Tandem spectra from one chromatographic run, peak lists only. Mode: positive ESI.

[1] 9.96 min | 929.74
#1 319.2237|142
#2 321.2404|195
#3 337.2345|114
#4 377.2667|102
#5 449.2848|107
#6 461.3596|163
#7 501.3544|89
#8 503.3727|91
#9 519.3652|56
#10 543.3666|108
#11 557.3826|56
#12 575.3909|61
#13 613.4772|169
#14 615.4929|633
#15 631.4818|119
#16 647.4791|61
#17 655.4869|94
#18 673.5015|251
#19 687.5130|351
#20 701.5237|55
#21 757.5931|134
#22 787.6044|61
#23 799.6018|659
#24 813.6190|900
#25 827.6331|260
#26 841.6446|59
#27 911.7281|200
#28 929.7380|999

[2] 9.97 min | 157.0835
#1 114.1027|53
#2 115.9642|999
#3 121.1015|43
#4 133.9748|173
#5 139.1115|48
#6 157.0842|368

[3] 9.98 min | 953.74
#1 319.2235|783
#2 351.2144|161
#3 403.2813|97
#4 417.2556|65
#5 475.3050|84
#6 489.2825|106
#7 501.3558|161
#8 517.3495|108
#9 545.3450|110
#10 555.3655|133
#11 599.3927|111
#12 613.4073|137
#13 639.4939|816
#14 653.4747|123
#15 655.4769|125
#16 657.5047|135
#17 669.4678|96
#18 671.4881|296
#19 697.4991|98
#20 711.5142|453
#21 725.5296|160
#22 739.5451|122
#23 753.5646|109
#24 823.6044|888
#25 837.6192|999
#26 851.6388|89
#27 935.7361|178
#28 953.7396|815

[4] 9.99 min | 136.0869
#1 107.0608|12
#2 108.0558|13
#3 109.0113|19
#4 109.0763|255
#5 119.0604|73
#6 121.0636|14
#7 121.1017|21
#8 136.0868|999

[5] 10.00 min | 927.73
#1 181.0471|65
#2 319.2241|595
#3 351.2154|235
#4 377.2670|52
#5 461.3572|124
#6 489.2842|52
#7 501.3542|137
#8 505.3477|70
#9 519.3652|53
#10 541.3514|59
#11 573.3760|61
#12 587.3928|61
#13 613.4802|763
#14 629.4642|66
#15 631.4971|68
#16 643.4510|55
#17 645.4694|143
#18 653.4752|144
#19 671.4855|346
#20 685.4990|422
#21 699.5127|63
#22 713.5280|126
#23 785.5829|55
#24 797.5898|999
#25 811.6049|791
#26 839.6290|127
#27 909.7120|233
#28 927.7232|794

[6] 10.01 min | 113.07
#1 113.0599|146
#2 113.0712|693
#3 113.0838|159
#4 113.0905|999
#5 113.1074|995

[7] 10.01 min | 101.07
#1 101.0349|599
#2 101.0713|999
#3 101.0792|152
#4 101.1076|303

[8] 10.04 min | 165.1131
#1 107.0610|97
#2 109.1014|27
#3 110.0717|27
#4 111.0795|53
#5 111.0919|143
#6 119.0856|52
#7 122.0714|194
#8 123.0667|143
#9 123.0918|110
#10 124.0870|663
#11 125.0949|139
#12 137.0963|59
#13 138.1025|71
#14 148.0867|363
#15 165.1136|999

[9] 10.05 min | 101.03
#1 101.0349|848
#2 101.0713|999
#3 101.0792|189
#4 101.1076|276

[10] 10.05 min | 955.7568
#1 319.2245|42
#2 321.2390|91
#3 491.2990|41
#4 527.3709|115
#5 543.3654|112
#6 639.4962|55
#7 641.5104|284
#8 655.4890|42
#9 657.5127|47
#10 673.4991|84
#11 713.5298|115
#12 825.6192|999
#13 839.6365|171
#14 937.7416|77
#15 955.7530|164

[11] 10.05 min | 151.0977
#1 107.0857|77
#2 109.0763|73
#3 110.0715|448
#4 111.0793|707
#5 124.0870|147
#6 134.0714|108
#7 151.0976|999

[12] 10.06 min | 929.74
#1 109.1015|62
#2 121.1013|40
#3 319.2225|55
#4 321.2407|61
#5 353.2284|59
#6 447.3432|40
#7 449.2854|44
#8 501.3529|110
#9 543.3626|120
#10 613.4767|49
#11 615.4946|296
#12 647.4864|60
#13 655.4921|49
#14 673.5002|102
#15 687.5163|145
#16 799.6036|999
#17 813.6165|161
#18 911.7264|97
#19 929.7386|276

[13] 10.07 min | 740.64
#1 109.1015|833
#2 123.1169|123
#3 137.1322|89
#4 155.1066|119
#5 173.1170|296
#6 239.2365|180
#7 439.3404|162
#8 467.3728|999
#9 551.5029|462

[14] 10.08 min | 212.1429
#1 120.0810|294
#2 131.1247|31
#3 181.1015|224
#4 212.1429|999

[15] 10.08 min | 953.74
#1 319.2239|225
#2 351.2129|47
#3 527.3687|75
#4 541.3481|80
#5 639.4951|249
#6 671.4858|83
#7 711.5167|114
#8 823.6041|999
#9 837.6205|80
#10 865.6393|46
#11 935.7322|61
#12 953.7383|162

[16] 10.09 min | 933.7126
#1 109.1016|58
#2 147.1165|43
#3 247.1295|178
#4 317.2094|57
#5 335.2186|224
#6 565.3851|407
#7 599.5043|53
#8 621.4862|190
#9 635.4632|96
#10 637.4800|43
#11 651.4555|45
#12 653.4760|341
#13 693.5026|110
#14 707.5203|59
#15 747.5342|41
#16 805.5884|42
#17 845.6235|999
#18 915.6953|52
#19 933.7127|291

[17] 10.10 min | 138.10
#1 110.0714|12
#2 111.0919|54
#3 121.0763|264
#4 138.1024|999

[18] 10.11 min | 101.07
#1 101.0349|646
#2 101.0713|999
#3 101.0792|156
#4 101.1077|360

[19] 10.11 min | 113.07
#1 113.0600|160
#2 113.0713|557
#3 113.0837|131
#4 113.0905|898
#5 113.1074|999

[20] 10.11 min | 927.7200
#1 319.2240|205
#2 351.2141|226
#3 501.3549|43
#4 541.3509|102
#5 613.4807|322
#6 645.4683|109
#7 671.4858|191
#8 685.4982|143
#9 797.5887|999
#10 811.6025|118
#11 839.6348|71
#12 909.7074|87
#13 927.7264|539

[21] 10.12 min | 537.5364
#1 281.2945|212
#2 282.2787|999
#3 299.3050|124

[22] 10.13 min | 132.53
#1 105.0702|102
#2 112.0359|140
#3 113.9639|290
#4 115.9643|104
#5 116.9724|58
#6 117.9597|999
#7 118.9678|237

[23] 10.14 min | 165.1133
#1 107.0605|97
#2 110.0717|24
#3 111.0794|62
#4 111.0918|129
#5 119.0858|55
#6 121.0762|23
#7 122.0716|181
#8 123.0667|132
#9 123.0917|104
#10 124.0869|542
#11 125.0948|117
#12 137.0961|25
#13 138.1024|92
#14 147.0806|48
#15 148.0867|416
#16 165.1135|999

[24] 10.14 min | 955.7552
#1 319.2242|43
#2 321.2403|50
#3 353.2287|125
#4 527.3702|120
#5 543.3621|88
#6 641.5116|224
#7 657.5015|54
#8 673.4993|176
#9 713.5316|67
#10 825.6184|999
#11 937.7429|49
#12 955.7526|401

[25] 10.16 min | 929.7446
#1 107.0855|34
#2 109.1017|57
#3 353.2285|240
#4 501.3561|130
#5 543.3655|84
#6 615.4923|234
#7 631.4880|75
#8 647.4850|246
#9 673.4998|331
#10 687.5209|100
#11 799.6040|793
#12 911.7282|57
#13 929.7380|999

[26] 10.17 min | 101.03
#1 101.0349|787
#2 101.0713|999
#3 101.0791|152
#4 101.1077|262

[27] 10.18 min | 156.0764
#1 110.0715|999
#2 114.0662|152
#3 139.0742|290
#4 156.0799|122

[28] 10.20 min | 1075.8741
#1 171.0139|324
#2 197.0117|190
#3 198.9908|99
#4 213.0062|330
#5 214.9856|342
#6 229.0010|999
#7 230.0009|288
#8 232.9961|219
#9 239.1126|58
#10 240.9831|200
#11 247.0114|248
#12 248.0127|68
#13 254.9627|162
#14 254.9986|78
#15 267.0899|101
#16 268.9776|161
#17 281.1055|198
#18 283.0847|89
#19 297.1006|57
#20 325.0755|165
#21 326.0766|55
#22 339.0939|61
#23 409.1702|57
#24 433.2990|76
#25 435.2772|68
#26 601.4827|235
#27 602.4901|436
#28 770.6729|228

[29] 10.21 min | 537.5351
#1 281.2946|212
#2 282.2787|999
#3 299.3043|126

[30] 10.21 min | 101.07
#1 101.0349|670
#2 101.0713|999
#3 101.0793|186
#4 101.1077|286

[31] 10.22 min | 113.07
#1 113.0601|183
#2 113.0713|670
#3 113.0838|128
#4 113.0905|783
#5 113.1075|999

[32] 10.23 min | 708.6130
#1 107.0857|53
#2 109.1014|173
#3 111.1171|70
#4 121.1013|177
#5 123.1169|90
#6 135.1167|181
#7 149.1324|82
#8 151.1479|46
#9 247.2412|102
#10 265.2520|236
#11 409.3305|999
#12 411.3467|95
#13 435.3458|52
#14 603.5336|209

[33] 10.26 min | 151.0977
#1 107.0858|63
#2 109.0763|57
#3 110.0715|490
#4 111.0793|709
#5 124.0871|126
#6 134.0711|95
#7 151.0976|999

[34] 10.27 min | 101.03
#1 101.0349|763
#2 101.0713|999
#3 101.1076|299

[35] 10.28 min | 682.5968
#1 107.0857|41
#2 109.1014|273
#3 111.1170|93
#4 121.1013|135
#5 123.1169|121
#6 135.1167|150
#7 137.1326|64
#8 149.1324|68
#9 151.1483|40
#10 239.2365|165
#11 247.2418|75
#12 265.2520|201
#13 383.3149|999
#14 409.3305|786
#15 577.5182|454

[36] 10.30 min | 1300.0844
#1 239.2357|50
#2 383.3150|322
#3 405.2974|203
#4 551.5031|223
#5 573.4847|147
#6 661.5364|999

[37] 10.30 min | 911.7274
#1 319.2241|247
#2 321.2393|21
#3 613.4794|302
#4 615.4944|176
#5 655.4898|282
#6 655.5939|17
#7 732.1000|13
#8 911.7280|999

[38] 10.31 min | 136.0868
#1 109.0106|35
#2 109.0762|256
#3 119.0605|55
#4 121.0638|12
#5 136.0868|999

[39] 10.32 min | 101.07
#1 101.0349|679
#2 101.0714|999
#3 101.0793|161
#4 101.1077|342

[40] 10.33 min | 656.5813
#1 109.1014|205
#2 111.1170|52
#3 123.1168|103
#4 137.1323|68
#5 239.2365|215
#6 355.2836|158
#7 383.3149|999
#8 411.3465|90
#9 551.5026|312

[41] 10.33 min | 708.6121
#1 107.0861|58
#2 109.1014|227
#3 111.1172|93
#4 121.1013|188
#5 123.1168|100
#6 135.1168|172
#7 137.1323|43
#8 145.0855|40
#9 149.1324|88
#10 151.1481|46
#11 163.1476|41
#12 247.2412|96
#13 263.2364|42
#14 265.2517|227
#15 407.3153|110
#16 409.3305|999
#17 411.3457|140
#18 603.5337|302

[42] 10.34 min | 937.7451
#1 197.0116|46
#2 198.9906|45
#3 213.0065|97
#4 214.9852|111
#5 229.0013|302
#6 230.9802|27
#7 231.0167|16
#8 232.9967|52
#9 247.0115|73
#10 319.2236|255
#11 601.5211|14
#12 639.4945|323
#13 641.5101|252
#14 655.4897|342
#15 937.7414|999

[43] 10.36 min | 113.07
#1 100.9571|31
#2 106.9926|33
#3 113.0712|999

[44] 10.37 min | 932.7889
#1 107.0858|133
#2 109.1015|414
#3 119.0855|70
#4 121.1014|390
#5 123.1168|231
#6 133.1011|147
#7 135.1168|303
#8 137.1326|131
#9 141.1272|150
#10 147.1172|110
#11 149.1322|137
#12 153.1273|317
#13 161.1320|121
#14 169.1220|77
#15 169.1584|488
#16 183.1377|999
#17 233.2258|150
#18 251.2366|800
#19 261.2209|225
#20 263.2365|174
#21 265.2523|118
#22 279.2316|727
#23 337.2736|71
#24 339.2882|251
#25 353.2672|129
#26 601.5208|458
#27 615.4965|408
#28 617.5110|506

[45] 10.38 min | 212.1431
#1 120.0806|236
#2 170.1898|53
#3 181.1010|262
#4 206.8004|42
#5 212.1429|999

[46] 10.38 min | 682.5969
#1 109.1014|282
#2 111.1169|98
#3 121.1012|116
#4 123.1170|158
#5 135.1167|144
#6 137.1318|92
#7 149.1323|78
#8 151.1481|84
#9 239.2362|161
#10 247.2406|90
#11 265.2524|174
#12 381.2974|120
#13 383.3150|999
#14 409.3306|766
#15 411.3452|48
#16 577.5170|400

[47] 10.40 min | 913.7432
#1 240.9834|31
#2 254.9626|24
#3 254.9989|33
#4 268.9782|20
#5 319.2238|24
#6 320.2280|23
#7 321.2390|108
#8 575.5029|38
#9 614.4852|20
#10 615.4941|439
#11 616.5003|25
#12 617.5038|20
#13 656.4933|28
#14 657.5038|285
#15 913.7427|999

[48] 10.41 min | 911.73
#1 319.2237|242
#2 321.2404|24
#3 613.4791|290
#4 615.4951|186
#5 629.4759|31
#6 655.4893|308
#7 911.7277|999

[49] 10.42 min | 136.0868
#1 107.0606|17
#2 108.0896|14
#3 109.0113|13
#4 109.0762|263
#5 119.0605|79
#6 121.0638|13
#7 136.0867|999

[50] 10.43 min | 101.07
#1 101.0349|555
#2 101.0713|999
#3 101.1077|290

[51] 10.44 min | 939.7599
#1 229.0014|26
#2 230.0012|25
#3 230.9989|24
#4 321.2393|124
#5 601.5198|36
#6 640.4994|24
#7 641.5096|524
#8 657.5045|325
#9 939.7576|999

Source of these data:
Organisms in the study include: Homo sapiens, Felis catus
Acquired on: qExactive
Study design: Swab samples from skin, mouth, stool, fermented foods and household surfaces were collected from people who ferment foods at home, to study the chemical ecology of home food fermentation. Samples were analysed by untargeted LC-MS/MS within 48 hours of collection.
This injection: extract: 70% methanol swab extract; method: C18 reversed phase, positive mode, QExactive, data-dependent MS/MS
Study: Fermentation Festival Samples GNPS
Accession: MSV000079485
